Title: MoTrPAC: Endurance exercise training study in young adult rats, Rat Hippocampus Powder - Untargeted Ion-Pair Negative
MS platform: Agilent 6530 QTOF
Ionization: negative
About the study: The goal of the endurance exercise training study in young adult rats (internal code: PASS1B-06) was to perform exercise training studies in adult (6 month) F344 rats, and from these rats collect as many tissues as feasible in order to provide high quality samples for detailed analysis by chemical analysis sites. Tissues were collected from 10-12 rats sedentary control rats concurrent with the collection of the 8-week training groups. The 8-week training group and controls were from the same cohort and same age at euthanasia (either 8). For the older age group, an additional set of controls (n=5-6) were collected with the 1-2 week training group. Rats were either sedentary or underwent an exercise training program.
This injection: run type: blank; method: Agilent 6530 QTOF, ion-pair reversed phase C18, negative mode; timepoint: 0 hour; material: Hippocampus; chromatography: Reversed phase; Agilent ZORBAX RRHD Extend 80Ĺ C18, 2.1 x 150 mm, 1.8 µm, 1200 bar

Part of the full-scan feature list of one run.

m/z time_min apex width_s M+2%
695.917 4.53 7.6e2 9 -
492.947 4.54 1.1e3 5 -
1051.944 4.54 1.0e3 7 -
549.952 4.54 9.8e2 18 -
528.908 4.54 9.6e2 11 -
625.882 4.54 7.9e2 8 -
685.909 4.54 7.2e2 9 -
447.921 4.56 1.9e3 62 -
640.965 4.56 1.1e3 14 -
732.935 4.56 1.0e3 13 -
117.928 4.56 9.8e2 23 -
655.967 4.56 9.5e2 7 -
505.869 4.56 8.4e2 6 -
823.852 4.56 8.0e2 11 -
789.888 4.56 8.0e2 8 -
232.976 4.56 7.1e2 9 -
347.946 4.58 1.7e3 35 -
484.905 4.58 1.4e3 23 -
656.956 4.58 1.1e3 24 -
706.884 4.58 9.9e2 12 -
845.903 4.58 9.6e2 10 -
199.851 4.58 8.5e2 19 -
392.965 4.59 1.8e3 39 -
609.914 4.59 8.1e2 6 -
550.881 4.61 1.1e3 21 -
652.921 4.61 9.2e2 15 -
615.955 4.61 8.7e2 11 -
685.816 4.61 7.7e2 15 -
608.910 4.61 7.4e2 11 -
798.857 4.61 7.0e2 12 -
449.915 4.63 9.2e2 9 -
707.873 4.63 9.2e2 34 -
825.822 4.63 7.6e2 10 -
653.921 4.63 7.4e2 6 -
755.807 4.63 7.3e2 10 -
681.821 4.63 7.0e2 10 -
587.936 4.64 9.9e2 63 -
480.879 4.64 8.8e2 13 -
562.883 4.64 7.8e2 25 -
711.926 4.66 9.8e2 8 -
537.996 4.66 7.8e2 11 -
645.895 4.66 7.7e2 7 -
778.840 4.66 7.4e2 14 -
741.853 4.66 7.0e2 13 -
744.924 4.68 1.4e3 45 -
607.905 4.68 1.4e3 87 -
750.927 4.68 8.0e2 8 -
824.868 4.68 7.3e2 14 -
578.929 4.68 7.2e2 5 -
748.877 4.68 7.0e2 14 -
662.922 4.69 1.0e3 18 -
708.881 4.69 8.0e2 20 -
547.879 4.69 7.6e2 10 -
736.913 4.69 7.3e2 12 -
705.879 4.71 1.4e3 10 -
613.917 4.71 1.0e3 19 -
693.928 4.71 1.0e3 30 -
791.870 4.71 9.7e2 8 -
571.904 4.71 9.1e2 10 -
59.014 4.73 1.3e3 9 -
660.859 4.73 1.1e3 19 -
560.890 4.73 9.4e2 18 -
667.930 4.73 7.7e2 13 -
781.868 4.73 7.6e2 14 -
845.893 4.73 7.2e2 7 -
531.920 4.74 1.5e3 31 -
625.878 4.74 1.2e3 17 -
532.922 4.74 1.0e3 38 -
723.881 4.74 9.3e2 19 -
658.944 4.74 8.7e2 13 -
462.923 4.74 8.6e2 15 -
742.859 4.74 8.1e2 29 -
660.845 4.74 7.6e2 13 -
653.906 4.74 7.0e2 5 -
435.965 4.76 1.5e3 32 -
367.914 4.76 1.0e3 28 -
675.948 4.76 7.7e2 11 -
633.952 4.76 7.3e2 14 -
629.872 4.78 8.9e2 8 -
590.863 4.78 7.3e2 13 -
455.994 4.79 1.6e3 17 -
316.977 4.79 1.1e3 20 -
612.910 4.79 7.7e2 8 -
249.978 4.79 7.5e2 13 -
804.828 4.79 7.3e2 11 -
631.954 4.81 1.3e3 88 -
525.899 4.81 1.1e3 33 -
422.933 4.81 1.0e3 15 -
789.862 4.81 7.0e2 5 -
629.882 4.83 1.2e3 7 -
572.938 4.83 1.1e3 16 -
694.917 4.83 8.2e2 7 -
610.913 4.83 7.9e2 7 -
568.922 4.83 7.1e2 8 -
765.833 4.84 9.2e2 7 -
667.855 4.84 7.5e2 14 -
652.921 4.84 7.0e2 7 -
750.911 4.86 7.6e2 5 -
1080.938 4.86 7.3e2 6 -
534.922 4.86 7.0e2 8 -
729.902 4.88 1.3e3 21 -
716.941 4.88 8.2e2 17 -
668.928 4.88 7.6e2 13 -
711.920 4.89 9.3e2 19 -
449.973 4.89 8.8e2 23 -
580.986 4.89 7.2e2 18 -
678.821 4.89 7.2e2 13 -
656.948 4.91 1.2e3 8 -
553.941 4.91 1.1e3 10 -
608.903 4.91 9.7e2 14 -
646.840 4.91 9.7e2 5 -
591.937 4.91 8.9e2 13 -
578.933 4.91 8.8e2 11 -
691.928 4.91 8.8e2 9 -
476.965 4.91 8.6e2 4 -
255.232 4.91 7.9e2 5 -
537.999 4.91 7.5e2 8 -
673.940 4.91 7.0e2 6 -
627.853 4.93 9.2e2 12 -
750.930 4.93 8.4e2 6 -
607.824 4.93 8.1e2 10 -
390.963 4.93 7.5e2 14 -
517.965 4.94 1.1e3 21 -
692.914 4.94 9.6e2 13 -
658.937 4.94 9.2e2 10 -
603.910 4.94 7.7e2 6 -
510.936 4.94 7.1e2 5 -
747.868 4.96 9.3e2 28 -
629.925 4.96 9.0e2 19 -
735.841 4.96 8.3e2 12 -
650.924 4.96 8.0e2 24 -
789.876 4.96 7.5e2 17 -
578.860 4.96 7.5e2 10 -
857.858 4.96 7.0e2 10 -
629.877 4.98 7.8e2 11 -
412.934 4.99 1.1e3 30 -
749.924 4.99 1.1e3 27 -
416.981 4.99 7.7e2 10 -
480.879 5.01 1.2e3 12 -
449.914 5.01 8.9e2 6 -
748.866 5.01 7.5e2 17 -
806.880 5.01 7.2e2 12 -
829.864 5.03 7.3e2 11 -
611.921 5.04 1.0e3 5 -
811.901 5.04 9.5e2 19 -
656.840 5.04 8.8e2 7 -
574.951 5.06 1.0e3 10 -
769.906 5.06 9.6e2 14 -
550.889 5.06 8.7e2 9 -
553.940 5.06 8.6e2 36 -
749.865 5.06 8.5e2 10 -
655.969 5.06 8.0e2 6 -
703.881 5.06 7.1e2 15 -
702.851 5.08 9.2e2 10 -
625.880 5.08 8.2e2 9 -
390.965 5.09 8.9e2 7 -
693.927 5.09 7.7e2 12 -
251.974 5.11 9.0e2 7 -
710.928 5.11 8.5e2 6 -
571.910 5.11 8.3e2 9 -
856.785 5.11 8.1e2 8 -
565.888 5.13 1.0e3 10 -
667.926 5.13 9.5e2 17 -
665.865 5.13 8.4e2 9 -
706.880 5.13 7.3e2 12 -
530.925 5.14 1.0e3 35 -
593.944 5.14 9.0e2 9 -
702.835 5.14 8.6e2 7 -
585.846 5.14 8.3e2 7 -
560.891 5.14 8.0e2 7 -
492.949 5.14 7.6e2 17 -
882.785 5.14 7.5e2 8 -
249.978 5.16 9.0e2 9 -
586.933 5.18 1.2e3 16 -
662.916 5.18 8.7e2 18 -
416.979 5.18 7.7e2 11 -
574.943 5.19 9.4e2 5 -
613.918 5.19 8.0e2 14 -
491.965 5.21 1.3e3 50 -
476.963 5.21 8.8e2 11 -
751.911 5.21 8.2e2 10 -
809.893 5.21 7.5e2 5 -
484.904 5.23 9.5e2 24 -
669.933 5.23 8.9e2 8 -
471.938 5.24 8.4e2 40 -
615.950 5.24 8.0e2 6 -
789.851 5.24 7.9e2 8 -
635.937 5.24 7.7e2 10 -
611.927 5.26 1.4e3 13 -
518.951 5.26 1.1e3 22 -
664.892 5.26 9.0e2 7 -
653.911 5.26 7.6e2 9 -
575.948 5.26 7.3e2 7 -
823.849 5.26 7.2e2 10 -
704.897 5.28 1.1e3 4 -
622.906 5.28 9.2e2 19 -
580.986 5.28 8.6e2 29 -
494.937 5.28 7.9e2 32 -
616.942 5.28 7.0e2 6 -
707.877 5.29 1.1e3 19 -
